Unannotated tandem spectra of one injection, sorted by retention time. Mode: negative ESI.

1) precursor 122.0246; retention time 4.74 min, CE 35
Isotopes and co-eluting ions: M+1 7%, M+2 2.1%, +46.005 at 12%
  Ion m/z    I(rel)
  60.9749        27
  73.9474        22
  94.0292        56
 115.9624        23
 122.0238       100

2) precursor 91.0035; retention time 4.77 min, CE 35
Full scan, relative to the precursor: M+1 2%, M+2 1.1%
  Ion m/z    I(rel)
  52.5954        79
  56.1748        86
  56.3567        78
  66.4351        79
  66.5575        77
  69.6761       100
  76.8212        79
  76.8573        82
  78.6777        82
  87.3819        85

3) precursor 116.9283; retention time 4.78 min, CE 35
  Ion m/z    I(rel)
  73.0289         5
  99.9252       100
 116.9279        95

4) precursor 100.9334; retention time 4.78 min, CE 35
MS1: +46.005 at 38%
  Ion m/z    I(rel)
  53.5244        91
  55.3080        84
  63.2877       100
  79.1667        93
  80.4710        98

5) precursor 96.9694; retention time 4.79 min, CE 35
  Ion m/z    I(rel)
  78.9585       100
  79.9568        88

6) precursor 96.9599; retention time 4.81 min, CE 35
  Ion m/z    I(rel)
  78.9585        45
  79.9568        40
  96.9595       100

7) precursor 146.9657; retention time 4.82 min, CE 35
  Ion m/z    I(rel)
  61.9879       100
  76.0820        10
 100.9329        10
 102.9312        28
 135.1793         9

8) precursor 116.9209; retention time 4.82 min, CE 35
  Ion m/z    I(rel)
  73.0290         5
  99.9252       100

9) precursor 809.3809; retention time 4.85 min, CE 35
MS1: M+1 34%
  Ion m/z    I(rel)
  67.0965         9
 130.0613        18
 145.0972        21
 187.0823        13
 201.0983        12
 250.2190         8
 258.1194        17
 268.1716         8
 372.1610        20
 705.3307        17
 717.9839         8
 765.3465        15
 770.9771         9
 809.3760       100

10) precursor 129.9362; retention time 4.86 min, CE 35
  Ion m/z    I(rel)
  61.9878       100
  73.0356        24
  88.0398        34
 103.9214        20

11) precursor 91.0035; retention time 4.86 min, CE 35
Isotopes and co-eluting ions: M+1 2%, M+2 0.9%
  Ion m/z    I(rel)
  52.5775       100
  74.4825        94

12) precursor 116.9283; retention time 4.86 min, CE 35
  Ion m/z    I(rel)
  73.0288         3
  99.9252       100
 116.9278        94

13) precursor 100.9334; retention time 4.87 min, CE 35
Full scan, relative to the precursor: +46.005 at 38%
  Ion m/z    I(rel)
  50.9341        96
  53.0255        94
  76.1012        94
  88.0500       100
  98.8568        94

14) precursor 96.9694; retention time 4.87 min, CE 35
  Ion m/z    I(rel)
  78.9585       100
  79.9568        82

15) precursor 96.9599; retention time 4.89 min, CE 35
  Ion m/z    I(rel)
  78.9585        44
  79.9568        36
  96.9595       100

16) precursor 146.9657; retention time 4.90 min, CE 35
  Ion m/z    I(rel)
  61.9879       100
  70.9772        11
 100.9253        10
 102.9312        24
 102.9371        13

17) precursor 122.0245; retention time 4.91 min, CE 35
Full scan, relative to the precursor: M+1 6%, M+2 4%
  Ion m/z    I(rel)
  66.9630        38
  76.0434        41
  94.0291       100
 122.0238        98

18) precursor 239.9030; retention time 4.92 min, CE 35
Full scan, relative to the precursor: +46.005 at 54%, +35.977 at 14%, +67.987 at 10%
  Ion m/z    I(rel)
  72.9896        57
 149.9067        92
 151.9222        71
 156.0961        54
 167.9172       100
 210.2483        56

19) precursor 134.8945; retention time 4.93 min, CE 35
  Ion m/z    I(rel)
  67.0948         9
  87.0215         8
  92.0247        41
  99.9250        22
 134.8939       100

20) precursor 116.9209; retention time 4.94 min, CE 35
  Ion m/z    I(rel)
  73.0290         5
  99.9252       100

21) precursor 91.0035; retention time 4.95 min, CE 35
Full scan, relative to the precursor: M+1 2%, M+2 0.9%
  Ion m/z    I(rel)
  56.7026       100
  73.8097        90
  82.9579        94

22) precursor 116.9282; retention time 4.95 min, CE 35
  Ion m/z    I(rel)
  73.0289         5
  87.0446         3
  99.9252       100
 116.9278        86

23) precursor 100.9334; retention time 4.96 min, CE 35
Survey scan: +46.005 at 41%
  Ion m/z    I(rel)
  59.9650        82
  69.9801       100
  72.8827       100

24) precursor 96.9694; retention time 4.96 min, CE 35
  Ion m/z    I(rel)
  78.9585       100
  79.9568        97

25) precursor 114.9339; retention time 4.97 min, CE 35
  Ion m/z    I(rel)
  54.1610        13
  57.7109        14
  59.8196        15
  63.2026        14
  74.2143        17
  85.7148        14
  97.9307        99
 114.9333       100

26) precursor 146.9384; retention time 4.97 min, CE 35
  Ion m/z    I(rel)
  50.9322         8
  50.9448         9
  61.9878       100
  96.9035         8
 102.9313        30

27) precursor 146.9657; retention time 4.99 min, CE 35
  Ion m/z    I(rel)
  51.1406         7
  54.7079         8
  58.6627         9
  59.2895         9
  61.9879       100
  87.0988         8
  91.7339         8
 102.9313        35
 116.5180         7
 124.2131         8
 143.4970         8

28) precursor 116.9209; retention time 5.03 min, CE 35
  Ion m/z    I(rel)
  99.9252       100

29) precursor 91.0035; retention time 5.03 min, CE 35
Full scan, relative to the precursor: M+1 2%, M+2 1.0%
  Ion m/z    I(rel)
  64.3138        84
  64.4316        79
  64.6066        85
  79.8421       100
  86.7242        89

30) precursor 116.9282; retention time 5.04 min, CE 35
  Ion m/z    I(rel)
  99.9252       100
 116.9278        93

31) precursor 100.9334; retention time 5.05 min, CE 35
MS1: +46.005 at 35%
  Ion m/z    I(rel)
  54.8274        91
  59.3018       100
  59.5271        97
  61.3271        91
  66.8671        88
  77.6182        83
  90.5705        80
  92.4973        97

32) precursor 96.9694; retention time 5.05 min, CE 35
  Ion m/z    I(rel)
  78.9585       100
  79.9568        93

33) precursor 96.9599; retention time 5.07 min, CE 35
  Ion m/z    I(rel)
  78.9585        41
  79.9568        36
  96.9595       100

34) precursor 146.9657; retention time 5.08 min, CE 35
  Ion m/z    I(rel)
  52.9009         9
  61.9879       100
  95.9027         9
 101.9233         8
 102.9311        32
 102.9479         9
 145.1354         8

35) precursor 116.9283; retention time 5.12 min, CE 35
  Ion m/z    I(rel)
  99.9252       100
 116.9279        96

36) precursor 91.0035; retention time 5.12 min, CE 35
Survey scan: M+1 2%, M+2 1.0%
  Ion m/z    I(rel)
  54.5123       100
  56.9694        78
  57.6723        77
  59.1739        92
  65.3001        85
  69.1370        81
  80.9441        95

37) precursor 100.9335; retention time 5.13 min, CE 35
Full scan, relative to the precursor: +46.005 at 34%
  Ion m/z    I(rel)
  56.9569        87
  63.9300       100
  70.9430        78

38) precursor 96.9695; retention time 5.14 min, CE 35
  Ion m/z    I(rel)
  78.9585       100
  79.9568        85

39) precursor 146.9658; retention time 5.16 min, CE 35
  Ion m/z    I(rel)
  61.9878       100
  93.8688         6
 100.9329         7
 102.9312        28
 102.9371        11

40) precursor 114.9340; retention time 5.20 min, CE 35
  Ion m/z    I(rel)
  97.9307       100
 105.8694         9
 111.8952        13
 114.9334        80

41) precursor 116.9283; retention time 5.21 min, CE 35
  Ion m/z    I(rel)
  99.9252       100
 116.9279        88

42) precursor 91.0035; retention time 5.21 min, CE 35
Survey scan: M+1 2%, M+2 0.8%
  Ion m/z    I(rel)
  51.1916        98
  59.0865        97
  60.3421       100
  61.5265        98

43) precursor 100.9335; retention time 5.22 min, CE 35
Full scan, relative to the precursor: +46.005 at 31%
  Ion m/z    I(rel)
  61.6388        87
  63.5426       100
  67.2529        94
  85.0482        77
  85.1297        95
  97.9821        79

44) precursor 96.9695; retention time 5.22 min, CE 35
  Ion m/z    I(rel)
  78.9585       100
  79.9568        90

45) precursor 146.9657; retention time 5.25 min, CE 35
  Ion m/z    I(rel)
  61.9878       100
 100.9253         7
 102.9311        24
 102.9374         7
 102.9481         6
 112.0214         5
 137.9004         6

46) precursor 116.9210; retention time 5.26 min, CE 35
  Ion m/z    I(rel)
  99.9252       100
 100.9254         4

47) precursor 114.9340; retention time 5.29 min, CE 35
  Ion m/z    I(rel)
  54.5631        10
  60.2846         9
  69.7646        11
  72.8381        10
  72.8521        10
  76.5035         9
  97.9307       100
 111.1727        10
 112.1816        12
 114.9336        79

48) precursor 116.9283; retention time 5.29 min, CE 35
  Ion m/z    I(rel)
  99.9252       100
 100.9254         3
 116.9278        98

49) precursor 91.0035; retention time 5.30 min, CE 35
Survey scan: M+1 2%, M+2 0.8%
  Ion m/z    I(rel)
  51.6492        97
  52.1847        91
  52.5198        85
  54.5680        98
  68.6713        86
  74.7624        83
  79.7728        79
  85.0502       100
  88.9211        95

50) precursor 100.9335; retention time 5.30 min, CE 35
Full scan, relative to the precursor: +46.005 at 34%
  Ion m/z    I(rel)
  52.0516        82
  57.8557        92
  58.1858       100
  68.9440        83
  70.3150        78
  71.1396        77
  71.3559        88
  78.4303        96

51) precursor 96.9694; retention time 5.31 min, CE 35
  Ion m/z    I(rel)
  78.9585       100
  79.9568        86

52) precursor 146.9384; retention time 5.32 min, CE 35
  Ion m/z    I(rel)
  61.9879       100
  68.0327         6
 100.9331         6
 102.9313        25
 117.0519         5

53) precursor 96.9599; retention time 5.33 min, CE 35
  Ion m/z    I(rel)
  78.9585        41
  79.9568        37
  96.9595       100

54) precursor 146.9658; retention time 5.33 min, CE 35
  Ion m/z    I(rel)
  54.9010         5
  61.9879       100
 100.9252         6
 102.9314        25
 102.9369         6

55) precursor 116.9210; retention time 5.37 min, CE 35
  Ion m/z    I(rel)
  71.0497        13
  99.9252       100

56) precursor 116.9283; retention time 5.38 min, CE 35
  Ion m/z    I(rel)
  71.0496         3
  99.9252       100
 100.9253         3
 116.9278       100

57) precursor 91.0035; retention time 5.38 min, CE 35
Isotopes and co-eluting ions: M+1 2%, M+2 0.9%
  Ion m/z    I(rel)
  51.9200        76
  58.6130        92
  60.8902        86
  69.8501        93
  73.5513        79
  82.3697       100

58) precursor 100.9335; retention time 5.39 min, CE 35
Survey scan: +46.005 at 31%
  Ion m/z    I(rel)
  57.8664       100
  89.7210        80

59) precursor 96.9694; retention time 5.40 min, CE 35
  Ion m/z    I(rel)
  78.9585       100
  79.9568        83

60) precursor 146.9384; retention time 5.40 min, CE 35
  Ion m/z    I(rel)
  61.9879       100
 100.9253         7
 102.9313        24
 102.9373        13

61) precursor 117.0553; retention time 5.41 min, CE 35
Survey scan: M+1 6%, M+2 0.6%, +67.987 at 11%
  Ion m/z    I(rel)
  99.9252       100
 117.0550        71

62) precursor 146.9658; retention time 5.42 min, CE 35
  Ion m/z    I(rel)
  52.9996         6
  61.9879       100
  63.9796         6
  72.9445         6
  74.9366         6
 100.9253         8
 102.9312        25
 102.9477         7
 125.9808         6
 140.1475         6

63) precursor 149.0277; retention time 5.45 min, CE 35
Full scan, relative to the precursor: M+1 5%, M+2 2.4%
  Ion m/z    I(rel)
  92.9590        25
  98.0431        26
 120.9540        33
 121.0286        58
 149.0268       100

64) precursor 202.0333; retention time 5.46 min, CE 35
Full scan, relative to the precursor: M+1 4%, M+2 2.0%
  Ion m/z    I(rel)
  61.9878        19
  73.9943        11
  85.9287        11
  99.9251        17
 114.9069        10
 116.9278       100
 117.0550        27
 154.8818        11

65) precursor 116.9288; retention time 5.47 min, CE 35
  Ion m/z    I(rel)
  99.9252       100
 116.9278        98

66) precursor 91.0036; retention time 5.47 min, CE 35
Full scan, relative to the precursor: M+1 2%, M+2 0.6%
  Ion m/z    I(rel)
  61.8016        84
  64.2610        75
  69.7270       100
  77.1484        78
  79.4255        84

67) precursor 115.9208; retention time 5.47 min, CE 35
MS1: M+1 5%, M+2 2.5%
  Ion m/z    I(rel)
  99.9252       100
 115.9201        85

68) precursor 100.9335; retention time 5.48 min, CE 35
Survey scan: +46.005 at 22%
  Ion m/z    I(rel)
  55.5579        73
  61.2099        75
  68.2199        75
  68.4708        92
  69.8271       100
  93.1133        77

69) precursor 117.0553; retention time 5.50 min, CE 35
  Ion m/z    I(rel)
  99.9252       100
 100.9254         3
 117.0550        26

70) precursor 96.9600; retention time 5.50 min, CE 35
  Ion m/z    I(rel)
  78.9585        42
  79.9568        35
  96.9595       100

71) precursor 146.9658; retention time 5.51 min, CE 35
  Ion m/z    I(rel)
  50.0282         5
  54.0332         6
  61.9878       100
 102.9311        20
 102.9480         7

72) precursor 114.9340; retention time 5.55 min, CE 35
  Ion m/z    I(rel)
  53.2379         8
  55.2247         8
  57.8272         8
  58.7943         8
  67.4363         8
  69.8406         8
  71.1529         8
  80.0159         9
  97.9307       100
 112.5650         8
 114.9335        75

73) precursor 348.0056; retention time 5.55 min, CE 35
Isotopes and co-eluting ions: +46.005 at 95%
  Ion m/z    I(rel)
  56.0069        17
  68.0449        20
  74.0897        15
  78.9584        19
  89.1141        14
 101.9403       100
 145.9299        66
 151.1232        17
 343.7398        22

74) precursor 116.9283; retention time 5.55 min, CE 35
  Ion m/z    I(rel)
  99.9252       100
 116.9278        89

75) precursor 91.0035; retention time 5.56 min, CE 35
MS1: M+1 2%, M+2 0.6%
  Ion m/z    I(rel)
  58.6728       100
  83.7130        77
  86.2626        79

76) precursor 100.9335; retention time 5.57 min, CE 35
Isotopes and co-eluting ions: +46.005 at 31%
  Ion m/z    I(rel)
  50.4437        76
  51.8262        81
  54.4499        74
  58.8084        86
  59.7635        70
  60.3860        73
  66.7612        89
  67.5092        73
  72.3050        73
  74.1537        76
  80.6389       100
  81.7150        68
  85.1392        75
  96.4658        78

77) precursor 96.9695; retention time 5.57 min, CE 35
  Ion m/z    I(rel)
  78.9585       100
  79.9568        85

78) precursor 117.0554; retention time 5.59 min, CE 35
  Ion m/z    I(rel)
  71.0497         4
  99.9252       100
 117.0550         8

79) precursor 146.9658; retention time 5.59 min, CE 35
  Ion m/z    I(rel)
  61.9878       100
 102.9312        23
 102.9371         7
 102.9483         5

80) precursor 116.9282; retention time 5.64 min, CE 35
  Ion m/z    I(rel)
  99.9252       100
 116.9278        95

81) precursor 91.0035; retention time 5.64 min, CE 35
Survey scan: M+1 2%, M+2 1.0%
  Ion m/z    I(rel)
  50.2480        98
  52.7136        99
  65.1514        99
  71.4312       100

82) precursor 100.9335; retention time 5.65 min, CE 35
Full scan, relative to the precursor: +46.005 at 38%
  Ion m/z    I(rel)
  54.2464       100
  58.6615        87
  73.7801        97
  80.7959        99

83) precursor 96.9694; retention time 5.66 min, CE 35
  Ion m/z    I(rel)
  78.9585       100
  79.9568        84

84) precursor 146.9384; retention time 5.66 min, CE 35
  Ion m/z    I(rel)
  61.9879       100
  68.0808         6
 100.9255         6
 102.9312        18
 102.9371         6
 102.9480         7

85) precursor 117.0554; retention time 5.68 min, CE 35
  Ion m/z    I(rel)
  99.9252       100

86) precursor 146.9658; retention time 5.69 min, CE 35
  Ion m/z    I(rel)
  52.8937         6
  58.0677         5
  61.9879       100
 102.9312        18
 102.9482         7
 111.1035         5

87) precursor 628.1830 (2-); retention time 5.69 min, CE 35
  Ion m/z    I(rel)
  78.9585        27
  96.9690        23
 111.0193        26
 127.0504        12
 128.0345        11
 150.0412        14
 173.4668        18
 184.0719        36
 211.0004        38
 232.0931        24
 530.0910        16
 568.6776        11
 619.1744        28
 628.1788       100

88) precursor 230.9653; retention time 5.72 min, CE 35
  Ion m/z    I(rel)
  68.0432        54
  73.0943        49
  80.9946        52
  90.9572        51
  92.9970        61
 116.9279       100
 117.0362        52
 125.0963        72
 127.1130        57
 184.9490        71
 222.7457        55

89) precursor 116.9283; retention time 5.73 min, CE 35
  Ion m/z    I(rel)
  99.9252       100
 100.9255         3
 116.9278        94

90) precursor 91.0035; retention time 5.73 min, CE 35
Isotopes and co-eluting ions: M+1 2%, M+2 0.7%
  Ion m/z    I(rel)
  50.8469        90
  52.4785        74
  56.8040        84
  61.5169        80
  70.8419       100
  75.9522        87

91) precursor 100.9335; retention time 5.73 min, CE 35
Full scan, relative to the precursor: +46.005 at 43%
  Ion m/z    I(rel)
  50.3873        84
  52.5057        94
  57.1281        91
  58.5269        94
  59.4039        92
  59.5444        97
  62.3475       100
  63.3035        97
  93.3717        97
  93.8186        93

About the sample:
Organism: Homo sapiens
Mass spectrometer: Thermo Fusion Tribrid Orbitrap
Preparation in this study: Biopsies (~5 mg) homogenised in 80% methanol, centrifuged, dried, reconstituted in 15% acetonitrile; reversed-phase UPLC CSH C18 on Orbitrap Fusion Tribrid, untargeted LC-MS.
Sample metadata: material: colon biopsy; clinical group: ulcerative colitis; treatment: before FMT-AID; sample source: Biopsy; factor: Pre-FMT
Title: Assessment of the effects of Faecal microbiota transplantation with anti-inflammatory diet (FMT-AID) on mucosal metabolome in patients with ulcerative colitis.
